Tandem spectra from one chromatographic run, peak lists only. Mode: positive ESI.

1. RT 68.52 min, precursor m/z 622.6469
Large	267.2671, 323.3295
Small	356.3875, 604.6347, 295.2984, 300.3248, 95.0848, 109.1006, 97.1005, 123.1164, 282.3147

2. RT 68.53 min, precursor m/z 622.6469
Large	323.3401, 267.2683
Medium	356.4089, 604.6617, 300.3071, 295.2890
Small	324.0141, 605.6402, 593.6798, 587.6318, 590.7572, 594.6631, 603.8054

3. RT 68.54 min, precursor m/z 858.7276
Large	184.0399, 717.7305
Medium	840.9376
Small	840.0630, 620.5252, 673.7116, 798.9529, 841.8220, 675.7510, 799.7378

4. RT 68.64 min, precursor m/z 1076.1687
Large	553.6094, 525.5785, 524.5751, 552.6065
Medium	554.6124, 526.5822, 296.3304
Small	297.3337, 268.2991, 535.5982, 506.5647, 534.5964, 507.5672, 269.3029

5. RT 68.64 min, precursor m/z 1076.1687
Large	553.5674, 552.6837, 524.6611, 525.5334
Small	526.3442, 296.3214, 506.6126

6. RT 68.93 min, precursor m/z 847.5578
Large	491.4826, 473.5142
Medium	830.2454, 321.8992, 662.7203
Small	828.8776, 184.0737, 375.4331, 377.4470, 591.5294, 472.4112, 787.8264, 508.4814, 492.2635, 361.4266, 319.3890, 830.9709, 812.9172

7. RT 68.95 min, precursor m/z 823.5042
Large	449.4877, 431.4719
Medium	806.0344, 340.0790, 767.8372, 805.1394, 806.6937
Small	764.1867, 184.1236, 765.9650, 333.3402, 466.4565, 450.2576, 803.8275, 699.8107, 814.6056, 447.9812, 677.7463

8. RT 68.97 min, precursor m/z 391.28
Large	149.0278, 279.1487, 113.1279
Medium	167.0600, 261.1596, 71.1033, 373.3649
Small	374.3248

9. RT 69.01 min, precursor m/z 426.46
Large	426.4648, 338.3766
Medium	356.3873, 339.3843
Small	340.3926, 382.4391, 324.3614, 254.2831

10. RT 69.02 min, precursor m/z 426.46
Large	356.4261, 339.3987
Medium	340.3816, 382.4608
Small	282.3463, 272.2730, 310.3437

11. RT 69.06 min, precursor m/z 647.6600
Large	629.7210, 391.4165, 373.4278, 611.7213
Medium	589.6796, 597.6880, 149.1619, 615.7253, 233.2933, 165.2038, 297.2830, 247.3126, 151.1285
Small	630.7559, 219.2390, 163.1728, 179.2059, 261.3186

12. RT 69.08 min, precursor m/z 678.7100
Large	660.8414, 661.7571, 594.7349
Medium	643.7234, 323.3485, 646.8064, 356.4154, 379.3613, 595.7236, 642.7650, 422.4841, 632.7068, 618.7713

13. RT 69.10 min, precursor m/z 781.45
Large	725.7145, 407.4305, 763.8169
Medium	389.4063, 764.6298, 746.7937, 762.7907, 724.7625, 392.4447, 339.9993, 509.5485, 669.6250, 640.7386, 721.6409, 745.9319, 723.9403, 508.5448, 393.3982

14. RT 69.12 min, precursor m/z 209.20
Large	149.0302, 190.9790, 166.9932
Medium	182.1576, 139.1219
Small	168.0091, 153.1563, 137.1581, 83.0966, 135.1036

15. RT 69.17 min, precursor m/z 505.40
Large	487.4755
Medium	417.2310, 488.3807, 281.2504, 403.4142, 111.1522, 283.1692, 379.4204, 431.4941, 361.4327, 123.0925, 253.2697, 447.5261, 282.1324, 139.0925
Small	469.5355, 323.3813, 446.9192

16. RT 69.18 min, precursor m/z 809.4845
Large	435.4360, 791.8308, 417.4705
Medium	792.6210, 340.0643, 184.1420, 790.7677, 749.4890, 539.4390, 750.5645, 781.9377, 753.8159, 513.4729, 735.7747
Small	765.4593, 752.8488, 457.3281, 773.7812

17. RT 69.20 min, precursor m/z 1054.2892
Large	221.0835, 355.0685, 281.0500, 149.0442, 299.0610, 341.0164, 225.0421, 356.0690, 359.0272, 282.0513
Medium	415.0362, 147.0650, 285.0083, 342.0173, 239.0945, 222.0836, 266.9982, 360.0273

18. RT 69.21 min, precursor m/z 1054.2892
Large	355.0689, 281.0502, 221.0836, 341.0166, 299.0608, 149.0444, 225.0422, 359.0275, 415.0354, 285.0085
Medium	239.0941, 400.9831, 147.0651, 266.9981, 207.0316, 429.0867, 344.9752, 326.9654

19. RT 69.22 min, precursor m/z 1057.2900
Large	221.0835, 355.0686, 281.0501, 149.0441, 356.0694, 225.0420, 299.0606, 341.0164, 282.0505, 222.0838, 357.0667, 359.0269
Medium	342.0169, 285.0084, 147.0648, 300.0608, 283.0478, 207.0315

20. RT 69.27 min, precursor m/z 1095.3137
Large	1077.2307, 1086.3424, 1078.1851
Medium	772.6841, 1037.2344, 512.4696, 1087.2408, 1035.1599, 730.7002, 1033.0773, 486.3839, 773.7777, 603.6967, 1007.1072, 1008.1071, 1038.3479, 1036.0071, 994.2177

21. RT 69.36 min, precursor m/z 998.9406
Large	746.5107, 747.5040, 184.0712
Medium	745.5115, 494.2228, 240.9482, 470.4049, 966.7311, 988.3655, 649.5892, 224.1896, 170.9927, 669.7561

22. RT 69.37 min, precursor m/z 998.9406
Large	981.0558
Medium	939.0895, 591.7062, 963.0851, 989.8138, 982.1182, 925.1295, 990.6212, 969.0737, 563.6629, 897.1148, 810.9144, 964.0018, 393.2328, 942.0610, 912.9490, 911.0489
Small	493.3431

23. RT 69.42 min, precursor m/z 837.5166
Large	463.4830, 445.4611
Medium	820.4119, 340.0099
Small	464.1347, 819.2521, 349.2646, 462.1037, 361.3958, 265.3125, 446.1173

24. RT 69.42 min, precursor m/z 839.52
Large	463.5018, 464.5493, 446.5369, 822.6817
Medium	792.6743, 821.8060, 340.0064, 762.7871, 342.0727, 654.6808, 341.1377
Small	820.6713, 761.8144, 365.3651, 362.4224, 265.1306, 253.8557, 538.0586

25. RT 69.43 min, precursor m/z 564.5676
Large	298.3244
Medium	326.3641, 282.3230
Small	308.3170, 270.3032, 298.9602, 354.3527

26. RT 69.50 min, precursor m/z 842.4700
Large	825.8317, 549.5469
Medium	597.5471, 571.5621, 825.1323, 577.5977, 569.4980, 543.5228, 521.6115, 657.7876, 823.9432, 807.8216, 259.2065
Small	495.5115, 575.6602, 392.3766, 313.2922, 547.5497

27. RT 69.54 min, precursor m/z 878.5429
Large	860.8158, 597.5056, 598.5319, 595.4965, 859.8146
Medium	579.5914, 596.4807, 600.6284, 184.0533, 861.8255, 599.5186, 521.4297, 493.3854, 604.6607, 689.8024, 869.6591, 819.7657, 766.7393

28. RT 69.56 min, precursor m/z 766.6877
Large	521.4604, 495.4492, 467.4266
Medium	549.4858, 493.4692, 749.6962, 577.5485, 523.4639, 509.4498
Small	507.4491, 535.4850, 625.5205, 748.8265, 481.4341, 496.2081

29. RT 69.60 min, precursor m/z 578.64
Large	560.6109, 294.3145, 324.3615, 561.6148
Medium	322.3456, 296.3300, 325.3648, 266.2834, 350.3761, 295.3178, 328.3555, 352.3923, 268.2993, 298.3086

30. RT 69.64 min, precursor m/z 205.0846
Large	205.0851, 111.8981, 134.8583, 157.8047

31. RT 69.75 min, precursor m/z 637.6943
Large	637.6999
Medium	591.6234, 259.2049, 300.3248
Small	581.2393, 301.3280, 619.7100, 282.3128, 324.3589, 356.3887, 357.3906, 353.3918, 455.1973, 618.6790, 325.3647, 391.4294, 495.8489, 143.0842

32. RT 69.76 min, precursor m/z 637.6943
Large	620.6582, 591.6967, 619.5907, 259.1876
Medium	581.2849, 590.7033, 300.3168, 301.2765, 629.2349, 602.7228, 573.7498, 544.6859, 562.6204, 357.3512
Small	260.2238, 582.4615, 356.4084, 607.8015

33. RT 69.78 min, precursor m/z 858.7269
Large	184.0272
Medium	840.8685, 841.8826, 717.6757
Small	839.7847, 620.6002, 673.6371, 600.6138, 601.6029, 823.0163, 798.8550, 784.8441, 823.8591, 797.7264, 799.8356, 675.6360, 576.6415, 828.7468

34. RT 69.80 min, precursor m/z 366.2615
Large	197.0587, 321.2965
Medium	197.1255, 142.9807, 268.2590, 265.2700, 268.7462, 177.9533, 355.1133, 248.7726, 142.8385, 215.8022, 253.2434

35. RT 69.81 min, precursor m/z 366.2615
Large	348.4105, 309.0668, 311.2834
Medium	308.3565, 255.3049, 322.3976, 227.2218, 306.2683, 151.1954, 338.3422, 319.1697, 238.9564, 321.3878, 323.2185, 242.2820, 133.0745, 246.8455, 130.9743

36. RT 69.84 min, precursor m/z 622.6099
Large	604.7525, 370.3614, 605.7375, 591.7731
Medium	323.3947, 267.3223, 300.3657, 283.3400, 592.8218

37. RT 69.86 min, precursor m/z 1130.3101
Large	578.6463, 552.6620, 429.1158, 355.0635, 430.1221, 431.1100
Medium	356.0603, 357.0504, 341.0562, 281.0358, 503.1128, 1113.2642, 505.1162, 504.1396, 266.9911, 342.0235, 343.0923, 283.0389

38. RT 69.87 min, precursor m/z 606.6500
Large	340.3612, 284.3191
Medium	356.3836, 300.3345, 588.6708, 589.7278
Small	312.3733, 341.0739, 326.3923, 338.3838

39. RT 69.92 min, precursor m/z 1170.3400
Large	1152.2133, 1153.1370, 1166.1360
Medium	1029.8207, 1162.1589, 1160.9869, 552.6624, 1010.9095, 811.7770, 604.7749, 1164.7406, 1110.2771, 1117.8969, 309.3443, 824.8558, 1125.3241, 654.5585, 945.9680

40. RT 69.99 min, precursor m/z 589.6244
Large	571.6611
Medium	151.1898, 435.4729, 193.1765, 519.6130, 463.5610, 421.4649, 505.6771, 393.4676, 365.3903, 449.5490, 491.5482, 407.4586, 379.4186, 533.6220, 351.4087, 165.1856, 179.1869

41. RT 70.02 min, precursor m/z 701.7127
Large	683.7509
Medium	665.7997, 407.3803, 323.2812, 365.3272, 449.4367, 309.2285, 351.3472, 435.4074, 337.3291, 505.4803, 393.3888, 575.5964, 561.6160, 477.4702, 491.4789, 281.2330, 379.3314

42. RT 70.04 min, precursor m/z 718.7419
Large	701.8270, 700.9894
Medium	683.8135, 577.6924, 662.7914
Small	682.7486, 184.1125, 699.9824, 686.8054, 658.8085, 672.8972, 575.7455, 378.3747, 665.7663

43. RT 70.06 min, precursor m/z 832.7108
Large	184.0417
Medium	561.5004, 815.8314, 814.9425, 547.4948, 706.5688, 535.5013
Small	533.4916, 573.4983, 797.8156, 813.9861, 594.4647, 575.5572, 601.5751, 563.6735, 184.9586, 705.5192, 649.7266

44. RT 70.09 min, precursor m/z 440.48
Large	282.3145, 352.3925
Medium	440.4809
Small	286.3091, 272.2941, 114.1272, 370.4031, 300.3250

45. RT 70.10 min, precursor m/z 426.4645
Large	356.3873, 328.3559
Medium	282.3143, 300.3247, 272.2938, 118.1220, 338.3765
Small	426.4644, 370.4034, 310.3457, 104.1064, 301.3284, 302.3327, 314.3395

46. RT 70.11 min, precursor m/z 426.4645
Large	356.4245, 328.3857
Medium	370.4258, 282.3260, 300.3197, 272.3268
Small	338.3847, 118.1402, 302.3412, 301.3191, 314.3033, 339.4048, 310.3870, 408.3505

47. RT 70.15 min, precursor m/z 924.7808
Large	467.4144, 577.5568, 509.4095, 748.6868, 593.5486, 737.6090, 493.4113
Medium	765.7169, 491.4403, 439.3602, 747.6633, 766.6938, 890.8417, 575.5873, 605.6776, 782.6550, 653.6888, 483.3280

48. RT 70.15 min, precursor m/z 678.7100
Large	678.7089
Medium	323.3294, 660.6989
Small	356.3872, 354.3716, 338.3760, 565.6087, 366.3709, 510.5573, 97.1003, 155.1173, 352.3924, 184.0733, 340.3929, 170.1407, 109.1009, 123.1163

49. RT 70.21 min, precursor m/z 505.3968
Large	421.4519, 333.4064, 407.3221, 435.4868, 364.3902, 445.5122, 239.2368, 473.3528, 223.2088, 447.9468, 427.8418
Medium	497.4897, 433.7525, 488.4090, 461.5253, 253.0511, 477.5240, 295.2665

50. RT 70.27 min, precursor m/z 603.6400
Large	585.5974
Medium	547.6116, 477.5628, 339.3979, 435.4442, 519.5189, 463.5246, 379.3995, 449.4837, 393.4177, 165.1655, 407.4197, 337.3749, 505.5206, 338.3860, 351.3690, 421.5002, 151.1207

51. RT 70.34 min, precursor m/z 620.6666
Large	284.3486
Medium	603.7269, 312.3385, 602.7177

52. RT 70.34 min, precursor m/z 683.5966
Large	143.0155, 115.0207
Medium	553.6089, 144.0192, 161.0261, 116.0242
Small	552.6050, 201.1265, 132.1380, 135.0800, 133.0313, 202.1302, 104.9999, 149.0953, 567.6221

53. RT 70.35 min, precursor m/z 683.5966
Large	414.2929, 413.3423
Medium	432.3344, 553.6897, 431.3381, 552.6996
Small	143.0377, 666.7822, 161.0347, 665.7886

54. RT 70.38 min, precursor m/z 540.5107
Large	493.7057
Medium	522.7244

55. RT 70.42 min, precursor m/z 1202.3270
Large	221.0833, 281.0496, 341.0155, 355.0684, 149.0441, 225.0423, 299.0605, 359.0272, 285.0083, 415.0346, 622.6841, 580.6354, 266.9976
Medium	239.0939, 400.9844, 147.0648, 207.0317, 344.9743

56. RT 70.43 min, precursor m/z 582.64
Large	563.9976
Medium	325.8908, 353.7565, 297.8605, 324.8280, 296.7297

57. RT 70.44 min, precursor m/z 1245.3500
Large	664.8925, 665.8758, 581.7549, 580.7068
Medium	1227.2531, 1236.0319, 1039.1106, 637.9567, 922.1049, 655.7137, 518.5861, 678.9005, 679.8920, 1238.7050, 1237.3861, 722.6761, 931.0132, 621.8191

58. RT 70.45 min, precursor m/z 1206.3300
Large	431.0516, 430.0479, 355.0617, 429.0980, 357.0750, 356.0552, 505.0787, 281.0183, 1189.1965, 340.9351, 343.0921, 506.1006, 504.1523, 432.0844, 503.1082
Medium	282.1114, 341.9259, 283.0194

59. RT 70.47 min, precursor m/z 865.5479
Large	491.4949, 473.5321
Medium	339.9952, 848.5477
Small	847.8895, 472.8942, 846.8232, 375.3606, 490.1597, 403.4641, 319.3229, 361.3680, 508.6900, 377.4421

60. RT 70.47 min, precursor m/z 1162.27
Large	581.6401, 582.6428, 580.6366
Medium	583.6458
Small	563.6298, 564.6334, 324.3608, 297.3337, 296.3300, 325.3643, 562.6254, 353.3966

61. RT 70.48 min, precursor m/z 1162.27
Large	581.7188, 581.0424, 582.4406
Small	583.4885, 563.8643

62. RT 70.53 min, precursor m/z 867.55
Large	493.5763, 491.5369, 475.5534, 473.5729, 492.5917, 850.3417
Medium	474.5624, 340.0681, 849.0226, 342.0098, 341.0823
Small	334.3904, 809.9085, 417.3760, 335.4177, 808.8425, 585.5700, 812.0953

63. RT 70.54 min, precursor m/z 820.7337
Large	549.5245, 521.5193, 575.5757
Medium	547.5897, 803.7720
Small	603.6283, 577.5535, 550.2179, 523.5389, 535.5499, 563.5529, 785.8143

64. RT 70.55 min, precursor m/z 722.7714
Large	705.7540, 687.7393
Medium	704.7136, 722.7610, 669.7457, 647.7375
Small	647.0364, 659.7744, 663.6699, 207.1987, 643.7838, 667.6343, 165.1841, 625.7131, 596.5123, 599.6285, 706.7238, 397.4215

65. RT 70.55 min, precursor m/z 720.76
Large	184.0726, 720.7571
Medium	464.4798
Small	702.7415, 123.1162, 111.1163, 109.1005, 95.0847, 97.1001, 670.3175, 226.0529, 381.2275, 382.3409, 369.3841, 402.4567, 205.1919, 438.9204, 406.4209

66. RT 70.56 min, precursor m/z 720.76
Large	703.7206
Medium	702.6676, 685.7954
Small	367.3337, 409.4114, 325.2620, 464.5421, 184.0871, 423.3846, 395.3279, 311.2262, 381.4084, 521.5204, 283.2394, 451.4609, 493.5010, 255.2368, 297.2373

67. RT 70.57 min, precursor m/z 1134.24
Large	581.6403, 553.6093, 582.6430, 552.6063, 580.6368, 554.6124
Medium	296.3301, 583.6452
Small	297.3336, 555.6142, 563.6298, 535.5984, 324.3615, 325.3647, 534.5957, 564.6338, 268.2993

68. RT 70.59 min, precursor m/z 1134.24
Large	581.0128, 553.6692, 581.7433, 552.8076, 582.5768
Medium	554.5928
Small	535.7087

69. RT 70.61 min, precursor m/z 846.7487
Large	575.5822, 547.5880, 829.8226
Medium	549.5389, 601.6146, 573.6368
Small	603.5929, 811.8537, 576.3046, 577.5657, 521.5522, 519.5765

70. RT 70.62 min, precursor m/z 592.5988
Large	326.3407, 298.3092, 354.3719, 270.2781
Medium	310.3459, 282.3147, 338.3767, 382.4028
Small	95.0849, 336.3610, 254.2836, 109.1007, 308.3301, 97.1005, 123.1163

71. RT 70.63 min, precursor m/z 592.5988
Large	326.3888, 354.4159, 298.3476, 270.3085
Medium	382.4572, 364.4295
Small	574.7045, 280.3457, 299.0347

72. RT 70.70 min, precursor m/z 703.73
Large	685.7900
Medium	667.7898, 645.7812, 184.0389, 686.8494, 661.8257, 671.8040
Small	643.7262, 653.7495, 647.6974, 619.7925, 629.5640, 603.7599, 353.2142, 644.7943, 659.8834, 191.2154, 549.6487

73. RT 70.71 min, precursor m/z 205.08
Large	127.9228, 92.0702, 120.1269, 175.2261

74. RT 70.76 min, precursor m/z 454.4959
Large	300.3246, 398.4362, 454.4936
Medium	366.4203, 384.4299, 272.2675, 367.4078, 310.3346, 282.2992
Small	338.4166, 284.3209, 300.9691, 286.3536, 352.4037, 328.3971, 368.4031, 342.4172, 296.3209

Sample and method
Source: Homo sapiens
Mass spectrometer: LTQ Orbitrap Velos
Run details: material: primary human microvascular endothelial cells; treatment: icMERS-CoV infection; extract: MPLEx chloroform phase (lipids); time: 12 h; method: lipidomics, positive mode, HSS T3 column, LTQ Orbitrap Velos
Study: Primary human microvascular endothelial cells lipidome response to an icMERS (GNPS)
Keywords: omics, lipidomics, MERS-CoV
